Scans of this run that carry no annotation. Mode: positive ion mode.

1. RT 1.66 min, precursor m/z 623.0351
> 125.991   5
> 168.004   5
> 191.960   4
> 204.977   6
> 206.972   4
> 245.941   8
> 248.970   5
> 250.912   4
> 254.924   5
> 265.945   4
> 267.944   6
> 269.942   10
> 274.933   4
> 287.948   6
> 289.948   15
> 290.928   9
> 291.939   8
> 292.924   5
> 309.953   9
> 311.954   6
> 329.959   9
> 331.955   18
> 333.956   5
> 351.965   14
> 393.972   27
> 395.962   5
> 413.973   16
> 415.972   16
> 455.991   19
> 457.986   4
> 475.994   20
> 477.990   39
> 540.005   100
> 541.004   8
> 558.015   27
> 623.031   72

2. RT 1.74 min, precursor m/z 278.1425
> 91.054   10
> 93.069   18
> 110.097   10
> 151.041   37
> 152.044   2
> 278.141   100

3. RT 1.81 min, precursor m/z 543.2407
> 101.075   7
> 110.076   5
> 124.113   6
> 137.071   7
> 149.055   13
> 163.073   8
> 175.077   10
> 181.087   6
> 185.064   6
> 191.061   12
> 209.084   11
> 219.111   15
> 223.097   16
> 232.165   7
> 245.081   8
> 250.154   8
> 251.134   5
> 283.143   5
> 291.188   6
> 296.193   5
> 305.157   9
> 308.151   5
> 324.126   6
> 335.095   13
> 340.228   5
> 353.069   7
> 382.123   9
> 383.144   20
> 385.148   15
> 541.225   100

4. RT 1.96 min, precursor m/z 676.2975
> 91.051   1
> 93.068   3
> 119.043   1
> 122.095   1
> 124.113   14
> 125.114   1
> 145.026   1
> 177.056   2
> 303.139   1
> 316.153   2
> 317.162   2
> 318.173   2
> 319.174   1
> 676.296   100

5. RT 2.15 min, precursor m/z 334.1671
> 91.051   17
> 93.068   26
> 110.096   9
> 124.110   13
> 131.051   4
> 133.029   6
> 137.061   4
> 147.040   8
> 175.040   17
> 187.033   6
> 188.019   11
> 189.022   7
> 202.054   4
> 207.067   23
> 248.038   24
> 249.062   6
> 303.150   6
> 334.163   100

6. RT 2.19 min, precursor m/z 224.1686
> 91.053   29
> 93.069   46
> 95.082   6
> 96.079   7
> 124.113   100
> 125.116   10
> 140.107   24
> 224.166   9

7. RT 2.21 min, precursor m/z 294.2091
> 91.054   9
> 93.067   11
> 105.068   7
> 110.099   4
> 121.101   11
> 124.112   10
> 145.047   8
> 147.040   5
> 161.032   5
> 217.152   5
> 224.169   12
> 232.030   5
> 249.031   4
> 294.206   100

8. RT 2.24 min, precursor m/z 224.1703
> 91.053   28
> 93.069   51
> 95.083   4
> 96.080   5
> 124.113   100
> 125.116   11
> 140.107   25
> 224.166   28

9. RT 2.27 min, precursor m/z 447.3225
> 93.075   4
> 120.080   6
> 124.113   25
> 147.048   6
> 177.057   4
> 217.152   4
> 254.177   7
> 287.056   100
> 288.062   10
> 299.054   8
> 324.216   10
> 329.066   5
> 447.319   71

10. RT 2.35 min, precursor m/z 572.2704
> 117.069   4
> 120.081   5
> 124.112   38
> 167.069   7
> 231.068   9
> 232.067   10
> 233.073   4
> 309.128   5
> 318.160   5
> 322.194   5
> 324.218   100
> 325.227   17
> 326.223   6
> 360.171   4
> 394.166   4
> 512.209   4
> 528.270   6
> 570.280   13
> 572.273   33

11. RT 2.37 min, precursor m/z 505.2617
> 119.085   14
> 130.089   11
> 137.062   94
> 138.061   10
> 147.085   19
> 161.056   11
> 175.076   38
> 185.059   11
> 187.074   18
> 191.143   26
> 193.159   17
> 199.078   25
> 203.086   12
> 219.085   14
> 231.086   10
> 232.091   12
> 235.111   13
> 248.080   19
> 251.108   100
> 252.115   32
> 259.078   37
> 260.082   15
> 263.113   27
> 264.078   21
> 278.091   11
> 279.103   70
> 280.121   11
> 291.105   37
> 292.114   34
> 293.105   16
> 295.125   18
> 296.114   15
> 311.127   81
> 312.136   22
> 320.107   10
> 323.126   38

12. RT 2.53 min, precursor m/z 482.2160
> 77.037   1
> 91.056   5
> 93.068   10
> 110.099   11
> 124.110   2
> 137.061   3
> 201.055   2
> 202.054   1
> 213.057   1
> 246.188   1
> 251.080   2
> 259.109   1
> 263.061   1
> 265.086   2
> 277.093   1
> 280.077   1
> 288.054   1
> 289.054   2
> 290.057   2
> 295.107   1
> 297.110   3
> 305.080   4
> 306.082   1
> 307.095   2
> 317.066   5
> 318.067   2
> 322.242   2
> 325.106   3
> 337.105   9
> 338.111   2
> 358.114   1
> 450.263   2
> 459.683   2
> 468.189   1
> 479.226   2
> 482.216   100

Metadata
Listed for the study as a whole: Solanum lycopersicum, Capsicum annuum, Solanum umbelliferum
Acquired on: micrOTOF-Q II
Extract: ethyl acetate:methanol:water 2:2:1
Material: stem
Title: 3D Nightshades MTQ
Repository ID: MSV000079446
